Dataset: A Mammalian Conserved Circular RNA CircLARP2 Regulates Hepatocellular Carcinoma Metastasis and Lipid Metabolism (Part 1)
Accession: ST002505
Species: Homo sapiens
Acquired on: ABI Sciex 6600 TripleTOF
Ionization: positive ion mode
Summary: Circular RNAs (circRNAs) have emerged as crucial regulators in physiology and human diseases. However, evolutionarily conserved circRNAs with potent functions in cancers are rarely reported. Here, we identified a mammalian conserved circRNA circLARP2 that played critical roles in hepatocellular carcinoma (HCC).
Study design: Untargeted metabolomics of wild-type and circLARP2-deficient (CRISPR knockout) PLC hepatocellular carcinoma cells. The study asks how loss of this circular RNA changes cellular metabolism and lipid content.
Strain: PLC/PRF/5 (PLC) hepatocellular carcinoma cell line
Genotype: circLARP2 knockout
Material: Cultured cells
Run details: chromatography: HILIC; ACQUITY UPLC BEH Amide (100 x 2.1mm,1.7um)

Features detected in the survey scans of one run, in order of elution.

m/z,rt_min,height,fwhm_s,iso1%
263.049,9.11,5.5e3,2,-
104.106,9.11,4.2e3,15,-
218.188,9.11,4.9e3,3,-
296.114,9.11,3.5e3,5,23
685.277,9.12,9.7e3,27,-
223.074,9.12,4.1e3,30,-
405.005,9.12,2.7e3,7,-
582.208,9.12,2.4e3,8,-
338.343,9.12,2.3e3,2,-
437.906,9.13,3.1e3,2,69
349.242,9.13,2.7e3,18,-
428.035,9.13,2.3e3,5,-
343.644,9.13,4.5e3,9,-
192.032,9.14,2.5e3,14,19
158.164,9.14,3.1e3,17,12
263.048,9.16,4.5e3,2,-
427.106,9.16,6.2e3,1,-
205.084,9.16,3.5e3,5,-
70.064,9.16,3.2e3,5,-
232.167,9.17,7.9e3,4,-
389.121,9.17,3.4e3,16,26
249.051,9.17,2.9e3,5,-
296.119,9.17,3.1e3,2,-
158.092,9.17,2.8e3,4,14
303.187,9.17,2.5e3,3,-
405.009,9.17,2.5e3,4,-
232.169,9.19,8.4e3,11,-
427.101,9.19,6.0e3,7,-
189.159,9.19,3.8e3,14,-
157.060,9.20,5.3e3,16,-
110.070,9.20,2.0e4,66,-
157.079,9.20,2.7e3,18,-
343.144,9.21,1.2e4,14,-
401.139,9.21,4.9e3,9,-
146.980,9.21,3.0e3,11,-
438.234,9.21,2.5e3,6,-
686.284,9.21,3.1e3,7,-
348.068,9.21,3.1e3,24,-
428.033,9.21,2.3e3,11,-
158.091,9.21,2.7e3,11,-
400.144,9.22,1.4e4,32,-
249.053,9.23,3.3e3,2,-
84.081,9.23,3.0e3,12,-
147.112,9.23,3.9e3,26,-
582.206,9.24,2.3e3,5,-
176.121,9.25,5.7e3,9,-
326.011,9.25,2.3e3,4,-
170.091,9.26,1.0e4,24,-
296.114,9.26,3.2e3,8,-
437.902,9.26,2.8e3,9,-
111.091,9.26,3.9e3,23,-
242.640,9.26,3.3e3,6,-
123.054,9.26,2.6e3,19,-
147.114,9.27,4.3e3,2,-
242.643,9.27,3.6e3,4,-
111.055,9.27,2.8e3,6,-
263.051,9.28,4.6e3,4,-
343.642,9.28,3.3e3,5,-
279.161,9.29,2.3e3,5,-
298.097,9.29,5.5e3,6,-
205.154,9.30,4.8e3,8,-
427.101,9.30,4.4e3,11,-
157.077,9.30,2.6e3,14,-
116.070,9.31,4.1e3,27,-
405.010,9.31,2.3e3,3,-
188.176,9.31,1.2e4,2,-
338.343,9.31,2.2e3,2,-
149.023,9.32,4.8e3,21,-
263.048,9.32,4.4e3,2,-
222.027,9.32,3.2e3,14,-
686.279,9.32,3.1e3,15,-
263.052,9.34,4.8e3,15,-
401.139,9.34,4.6e3,1,-
189.177,9.34,2.6e3,13,-
158.164,9.34,2.9e3,26,-
359.186,9.35,6.3e3,17,18
186.076,9.35,6.5e3,8,-
338.339,9.35,2.4e3,19,-
368.137,9.36,3.2e3,3,-
223.075,9.36,2.8e3,2,-
183.507,9.37,3.4e3,9,-
258.107,9.37,2.8e3,3,-
343.645,9.37,3.1e3,8,-
264.048,9.38,2.6e3,9,-
242.643,9.40,3.0e3,6,-
218.185,9.40,6.2e3,20,19
192.029,9.40,2.5e3,2,-
205.156,9.41,4.5e3,5,19
146.980,9.41,2.3e3,5,-
183.507,9.41,3.1e3,13,-
368.142,9.41,2.9e3,4,-
249.053,9.41,3.0e3,9,-
258.917,9.42,2.4e3,3,-
189.159,9.42,3.4e3,15,-
176.121,9.43,5.6e3,21,-
157.060,9.43,5.4e3,23,-
296.116,9.43,2.6e3,7,-
118.085,9.43,2.4e3,16,-
189.178,9.43,2.3e3,10,-
250.092,9.45,1.1e4,13,-
232.166,9.45,6.2e3,2,-
368.140,9.45,2.9e3,9,-
149.021,9.46,3.6e3,3,-
129.102,9.46,2.3e3,2,-
343.144,9.46,8.4e3,11,-
222.028,9.46,2.9e3,14,-
249.051,9.46,2.7e3,5,-
186.076,9.47,5.3e3,11,-
170.092,9.47,9.0e3,16,-
242.638,9.47,2.7e3,2,-
343.645,9.47,2.4e3,9,-
111.092,9.48,3.0e3,3,-
123.053,9.48,2.7e3,23,-
130.085,9.49,3.6e3,13,-
401.141,9.49,4.3e3,3,-
171.149,9.49,3.2e3,21,-
157.080,9.49,2.2e3,2,-
218.185,9.49,6.0e3,12,-
123.055,9.49,2.6e3,16,-
192.031,9.49,2.4e3,7,-
296.117,9.49,2.3e3,9,-
203.150,9.50,3.1e3,10,-
188.174,9.52,1.5e4,72,-
223.072,9.52,2.3e3,10,-
146.980,9.52,2.3e3,5,-
298.096,9.53,6.4e3,12,17
205.088,9.53,2.5e3,3,21
401.145,9.53,4.3e3,3,-
348.068,9.54,2.6e3,8,-
428.031,9.54,2.4e3,6,-
355.152,9.54,8.1e3,43,23
84.081,9.54,2.4e3,7,-
242.644,9.55,2.4e3,5,-
72.080,9.57,1.1e4,35,-
249.054,9.57,3.5e3,11,-
263.049,9.57,2.7e3,5,-
686.277,9.57,2.3e3,10,-
171.147,9.58,2.4e3,7,-
74.096,9.58,3.8e3,32,-
339.342,9.61,2.3e3,10,-
622.025,9.69,3.5e3,26,16
111.091,9.77,3.4e3,37,-
622.021,9.88,3.2e3,3,-
279.157,10.25,2.6e3,86,20
217.106,10.43,2.4e3,32,-
274.273,10.49,9.1e3,62,20
233.172,10.90,4.4e3,97,-
310.309,11.21,3.5e3,74,-
321.313,11.53,2.4e3,79,-
310.309,11.56,3.6e3,11,-
